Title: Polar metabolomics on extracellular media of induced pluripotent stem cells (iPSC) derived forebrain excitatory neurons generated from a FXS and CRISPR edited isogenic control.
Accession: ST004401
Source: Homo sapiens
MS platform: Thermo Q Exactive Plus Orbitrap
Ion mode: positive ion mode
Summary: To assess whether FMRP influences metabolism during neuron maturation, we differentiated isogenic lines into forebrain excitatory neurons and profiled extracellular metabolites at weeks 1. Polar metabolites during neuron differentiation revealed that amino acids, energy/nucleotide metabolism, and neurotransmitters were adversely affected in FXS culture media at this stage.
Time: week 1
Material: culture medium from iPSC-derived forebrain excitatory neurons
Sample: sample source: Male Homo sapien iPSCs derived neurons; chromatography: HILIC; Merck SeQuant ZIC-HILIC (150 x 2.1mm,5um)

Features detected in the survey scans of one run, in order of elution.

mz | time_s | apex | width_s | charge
122.060 | 535 | 3.7e4 | 6 | -
199.015 | 535 | 3.3e4 | 35 | -
171.138 | 535 | 3.3e4 | 15 | -
159.996 | 535 | 3.1e4 | 7 | -
266.087 | 537 | 7.6e4 | 12 | -
189.994 | 537 | 6.5e4 | 13 | -
225.016 | 537 | 6.3e4 | 38 | -
176.103 | 537 | 5.7e4 | 15 | -
168.012 | 537 | 5.1e4 | 19 | -
205.971 | 537 | 4.7e4 | 17 | -
300.645 | 537 | 4.2e4 | 10 | -
180.138 | 537 | 3.9e4 | 31 | -
166.134 | 537 | 3.7e4 | 15 | -
118.082 | 538 | 1.0e5 | 48 | -
148.133 | 538 | 9.2e4 | 23 | -
182.023 | 538 | 6.0e4 | 16 | -
138.058 | 538 | 3.8e4 | 10 | -
209.038 | 538 | 3.7e4 | 13 | -
170.065 | 540 | 4.0e4 | 25 | -
179.118 | 540 | 3.7e4 | 13 | -
206.055 | 541 | 7.6e4 | 22 | -
235.050 | 541 | 3.6e4 | 28 | -
111.044 | 541 | 3.4e4 | 10 | -
167.013 | 541 | 3.2e4 | 29 | -
150.091 | 541 | 2.7e4 | 7 | -
104.071 | 543 | 4.6e5 | 12 | -
218.039 | 543 | 7.5e4 | 22 | -
234.016 | 543 | 5.2e4 | 23 | -
134.081 | 543 | 2.9e4 | 16 | -
192.102 | 543 | 2.7e4 | 12 | -
82.066 | 544 | 3.4e4 | 70 | -
137.984 | 545 | 8.7e4 | 28 | -
197.129 | 545 | 4.6e4 | 65 | -
185.128 | 545 | 3.1e4 | 51 | -
194.137 | 545 | 3.1e4 | 29 | -
188.071 | 545 | 2.6e4 | 12 | -
226.936 | 545 | 2.3e4 | 12 | -
136.950 | 547 | 5.2e4 | 26 | -
175.144 | 547 | 3.3e4 | 41 | -
179.093 | 547 | 2.7e4 | 22 | -
128.954 | 548 | 4.3e5 | 16 | -
251.989 | 548 | 7.9e4 | 29 | -
120.972 | 548 | 5.3e4 | 22 | -
150.066 | 548 | 3.9e4 | 33 | -
222.022 | 548 | 3.4e4 | 12 | -
154.053 | 548 | 3.3e4 | 26 | -
211.108 | 548 | 2.9e4 | 12 | -
278.087 | 550 | 3.0e5 | 13 | -
260.076 | 550 | 8.9e4 | 10 | -
318.079 | 550 | 8.8e4 | 15 | -
340.061 | 550 | 7.0e4 | 13 | -
165.068 | 550 | 4.2e4 | 35 | -
173.129 | 550 | 3.6e4 | 32 | -
103.055 | 550 | 2.9e4 | 10 | -
240.033 | 550 | 2.8e4 | 13 | -
221.075 | 550 | 2.8e4 | 7 | -
234.918 | 550 | 2.5e4 | 12 | -
161.096 | 551 | 7.5e4 | 45 | -
96.958 | 551 | 7.0e4 | 23 | -
206.067 | 551 | 4.1e4 | 23 | -
195.974 | 551 | 3.9e4 | 23 | -
135.077 | 551 | 3.3e4 | 33 | -
240.108 | 551 | 3.1e4 | 45 | -
461.139 | 551 | 3.0e4 | 12 | -
185.165 | 551 | 2.9e4 | 12 | -
128.954 | 553 | 4.7e5 | 12 | -
146.027 | 553 | 1.7e5 | 16 | -
202.922 | 553 | 7.1e4 | 25 | -
219.073 | 553 | 6.4e4 | 26 | -
298.052 | 553 | 5.6e4 | 16 | -
171.959 | 553 | 3.5e4 | 16 | -
203.956 | 553 | 3.1e4 | 17 | -
353.207 | 553 | 3.0e4 | 33 | -
192.032 | 554 | 3.7e5 | 17 | -
122.006 | 554 | 7.9e4 | 28 | -
186.944 | 554 | 7.6e4 | 22 | -
235.996 | 554 | 6.9e4 | 16 | -
130.098 | 554 | 4.5e4 | 49 | -
140.021 | 554 | 4.3e4 | 42 | -
253.984 | 554 | 3.9e4 | 23 | -
175.090 | 554 | 3.8e4 | 15 | -
140.107 | 554 | 3.4e4 | 26 | -
204.087 | 554 | 3.3e4 | 16 | -
118.094 | 554 | 2.6e4 | 9 | -
174.112 | 554 | 2.6e4 | 15 | -
124.041 | 556 | 1.4e5 | 16 | -
162.929 | 556 | 6.1e4 | 23 | -
197.008 | 556 | 5.5e4 | 25 | -
470.143 | 556 | 4.7e4 | 35 | -
212.033 | 556 | 2.8e4 | 20 | -
118.082 | 557 | 8.6e4 | 25 | -
118.083 | 557 | 7.6e4 | 9 | -
289.976 | 557 | 4.2e4 | 9 | -
89.060 | 557 | 3.4e4 | 26 | -
188.129 | 557 | 2.9e4 | 12 | -
198.124 | 557 | 2.1e4 | 7 | -
169.072 | 559 | 4.1e4 | 36 | -
143.049 | 559 | 3.5e4 | 33 | -
234.149 | 559 | 3.0e4 | 9 | -
100.022 | 559 | 2.9e4 | 17 | -
146.137 | 559 | 2.8e4 | 19 | -
171.138 | 559 | 2.4e4 | 12 | -
144.927 | 560 | 5.2e4 | 32 | -
134.118 | 560 | 3.3e4 | 58 | -
178.035 | 560 | 2.6e4 | 10 | -
394.145 | 561 | 2.3e5 | 12 | 1
121.084 | 561 | 3.4e4 | 7 | -
174.149 | 561 | 2.5e4 | 15 | -
124.042 | 563 | 1.1e5 | 10 | -
416.127 | 563 | 7.1e4 | 10 | -
111.075 | 564 | 4.4e5 | 16 | -
118.082 | 564 | 1.1e5 | 54 | -
284.995 | 564 | 6.8e4 | 16 | -
212.084 | 564 | 5.3e4 | 23 | -
201.160 | 564 | 4.0e4 | 38 | -
235.984 | 564 | 3.1e4 | 9 | -
121.069 | 564 | 2.8e4 | 15 | -
192.102 | 564 | 2.2e4 | 7 | -
323.108 | 566 | 2.2e5 | 19 | 1
280.040 | 566 | 7.3e4 | 28 | -
234.054 | 566 | 4.2e4 | 13 | -
271.027 | 566 | 3.8e4 | 9 | -
171.077 | 566 | 2.3e4 | 10 | -
263.013 | 567 | 1.4e5 | 13 | -
315.050 | 567 | 4.3e4 | 33 | -
154.061 | 567 | 3.2e4 | 15 | -
221.074 | 567 | 2.9e4 | 12 | -
118.074 | 569 | 3.7e4 | 55 | -
156.149 | 569 | 2.9e4 | 13 | -
118.123 | 569 | 2.7e4 | 15 | -
249.045 | 570 | 1.6e5 | 16 | -
413.060 | 570 | 4.9e4 | 23 | -
74.099 | 570 | 4.6e4 | 32 | -
137.082 | 570 | 3.4e4 | 36 | -
254.175 | 570 | 3.1e4 | 31 | -
170.065 | 570 | 2.9e4 | 19 | -
274.023 | 572 | 9.3e4 | 33 | -
110.075 | 572 | 7.9e4 | 25 | -
156.087 | 572 | 7.0e4 | 25 | -
212.105 | 572 | 4.7e4 | 19 | -
215.094 | 572 | 4.2e4 | 6 | -
209.128 | 572 | 3.8e4 | 52 | -
258.046 | 572 | 3.6e4 | 33 | -
300.119 | 572 | 3.5e4 | 15 | -
118.100 | 572 | 3.2e4 | 32 | -
94.047 | 572 | 2.4e4 | 16 | -
186.149 | 572 | 2.2e4 | 13 | -
456.042 | 573 | 3.9e4 | 28 | -
490.048 | 573 | 3.4e4 | 12 | -
269.211 | 573 | 3.3e4 | 57 | -
156.089 | 573 | 3.2e4 | 22 | -
180.138 | 573 | 3.1e4 | 44 | -
167.093 | 573 | 2.7e4 | 41 | -
124.112 | 573 | 2.3e4 | 15 | -
156.070 | 575 | 2.3e5 | 41 | -
331.147 | 575 | 2.0e5 | 13 | 1
214.002 | 575 | 7.7e4 | 32 | -
110.068 | 575 | 6.1e4 | 29 | -
427.192 | 575 | 3.8e4 | 9 | -
134.081 | 575 | 3.7e4 | 39 | -
179.030 | 575 | 3.6e4 | 20 | -
93.045 | 576 | 3.5e5 | 51 | -
291.155 | 576 | 3.3e5 | 13 | 1
171.088 | 576 | 9.7e4 | 22 | -
351.041 | 576 | 8.2e4 | 20 | -
273.144 | 576 | 5.2e4 | 15 | -
217.154 | 576 | 5.0e4 | 13 | -
142.026 | 576 | 4.8e4 | 13 | -
232.997 | 576 | 4.1e4 | 33 | -
217.019 | 576 | 4.0e4 | 31 | -
255.018 | 576 | 3.9e4 | 29 | -
176.092 | 576 | 3.6e4 | 22 | -
279.101 | 576 | 3.0e4 | 25 | -
207.018 | 576 | 2.8e4 | 6 | -
190.071 | 576 | 2.5e4 | 6 | -
427.039 | 577 | 4.5e5 | 22 | 1
240.017 | 577 | 1.0e5 | 32 | -
148.087 | 577 | 8.5e4 | 28 | -
156.097 | 577 | 6.8e4 | 29 | -
183.113 | 577 | 2.9e4 | 39 | -
406.039 | 577 | 2.9e4 | 19 | -
411.062 | 579 | 3.6e5 | 22 | 1
156.071 | 579 | 1.7e5 | 16 | -
332.109 | 579 | 1.5e5 | 16 | -
198.025 | 579 | 9.2e4 | 38 | -
217.032 | 579 | 6.2e4 | 15 | -
450.101 | 579 | 6.0e4 | 35 | -
225.123 | 579 | 3.4e4 | 30 | -
433.044 | 580 | 3.2e5 | 25 | 1
100.112 | 580 | 3.1e5 | 16 | -
449.021 | 580 | 2.7e5 | 26 | 1
134.071 | 580 | 1.7e5 | 31 | -
166.097 | 580 | 1.0e5 | 32 | -
155.045 | 580 | 5.5e4 | 33 | -
140.002 | 580 | 5.0e4 | 29 | -
181.029 | 580 | 4.5e4 | 54 | -
466.994 | 580 | 4.2e4 | 20 | -
124.059 | 580 | 4.0e4 | 26 | -
123.092 | 580 | 4.0e4 | 67 | -
97.029 | 580 | 3.9e4 | 25 | -
